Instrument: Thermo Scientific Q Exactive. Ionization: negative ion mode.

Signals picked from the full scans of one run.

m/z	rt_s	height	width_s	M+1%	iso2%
121.072	264	4.3e4	101	-	-
173.118	264	3.5e4	109	-	-
207.990	264	3.4e4	22	-	-
164.042	265	2.7e5	32	-	-
187.003	265	1.0e5	10	-	-
241.108	265	6.7e4	12	-	-
333.156	265	6.2e4	18	-	-
122.061	265	5.2e4	121	-	-
95.050	265	4.8e4	12	-	-
155.083	265	3.6e4	32	-	-
124.052	265	3.5e5	4	-	-
121.972	265	1.7e5	30	-	-
190.036	265	1.1e5	11	-	-
363.203	265	7.3e4	11	-	-
198.954	265	5.4e4	16	-	-
110.025	265	5.3e4	45	-	-
161.884	265	5.3e4	15	-	-
137.061	265	4.9e4	14	-	-
261.134	265	4.8e4	20	-	-
352.213	265	4.1e4	8	-	-
140.035	265	3.9e4	12	-	-
156.067	265	3.8e4	74	-	-
120.976	265	3.6e4	18	-	-
124.984	266	3.8e5	16	-	-
198.075	266	2.6e5	32	-	-
138.988	266	2.5e5	19	-	-
159.887	266	2.3e5	14	-	-
113.061	266	2.3e5	12	-	-
259.119	266	2.2e5	130	-	-
95.025	266	9.7e4	162	-	-
305.161	266	9.1e4	14	-	-
111.045	266	7.3e4	21	-	-
281.108	266	7.1e4	15	-	-
289.129	266	5.9e4	30	-	-
379.197	266	5.6e4	12	-	-
347.171	266	5.2e4	16	-	-
299.150	266	5.1e4	12	-	-
183.037	266	5.1e4	16	-	-
85.004	266	4.9e4	22	-	-
271.119	266	4.5e4	15	-	-
247.119	266	4.4e4	37	-	-
375.202	266	4.1e4	16	-	-
163.882	266	3.8e4	14	-	-
421.244	266	3.8e4	12	-	-
200.023	266	3.5e4	43	-	-
123.963	266	4.0e5	6	-	-
140.963	266	3.0e5	7	-	-
114.056	266	2.9e5	21	-	-
143.991	266	2.6e5	12	-	-
97.066	266	2.2e5	18	-	-
136.862	266	1.5e5	46	-	-
163.024	266	8.9e4	9	-	-
102.020	266	8.4e4	11	-	-
83.001	266	5.6e4	15	-	-
275.114	266	5.5e4	21	-	-
315.145	266	4.1e4	21	-	-
391.197	266	4.0e4	18	-	-
319.176	266	3.9e4	9	-	-
109.030	266	3.5e4	19	-	-
405.213	266	3.4e4	21	-	-
135.971	267	2.1e5	41	-	-
127.040	267	1.4e5	179	-	-
177.077	267	1.4e5	36	-	-
215.051	267	1.3e5	13	-	-
217.108	267	9.9e4	14	-	-
184.098	267	7.5e4	17	-	-
82.041	267	7.1e4	180	-	-
301.166	267	5.9e4	14	-	-
275.150	267	5.2e4	15	-	-
119.947	267	5.0e4	26	-	-
137.991	267	4.9e4	22	-	-
205.004	267	4.4e4	7	-	-
110.036	267	4.1e4	25	-	-
349.187	267	3.6e4	29	-	-
146.054	267	3.6e4	40	-	-
116.111	268	3.2e5	5	-	-
155.071	268	2.2e5	30	-	-
117.056	268	1.8e5	183	-	-
117.069	268	1.2e5	12	-	-
103.025	268	1.2e5	43	-	-
150.921	268	1.0e5	9	-	-
281.098	268	8.5e4	12	-	-
108.046	268	5.1e4	126	-	-
152.919	268	4.8e4	9	-	-
124.051	268	3.6e5	4	-	-
141.070	268	3.0e5	4	-	-
146.025	268	5.9e4	130	-	-
127.015	268	4.7e4	45	-	-
118.078	268	3.7e4	17	-	-
123.989	269	8.5e4	42	-	-
195.077	269	4.0e4	25	-	-
148.906	270	2.9e5	39	-	-
164.000	270	4.3e4	61	-	-
368.156	270	3.7e4	18	-	-
123.963	271	2.3e5	11	-	-
204.971	271	4.4e4	36	-	-
101.981	271	4.2e4	23	-	-
98.949	272	4.1e4	113	-	-
208.985	272	3.9e5	51	-	-
141.071	273	3.4e5	4	-	-
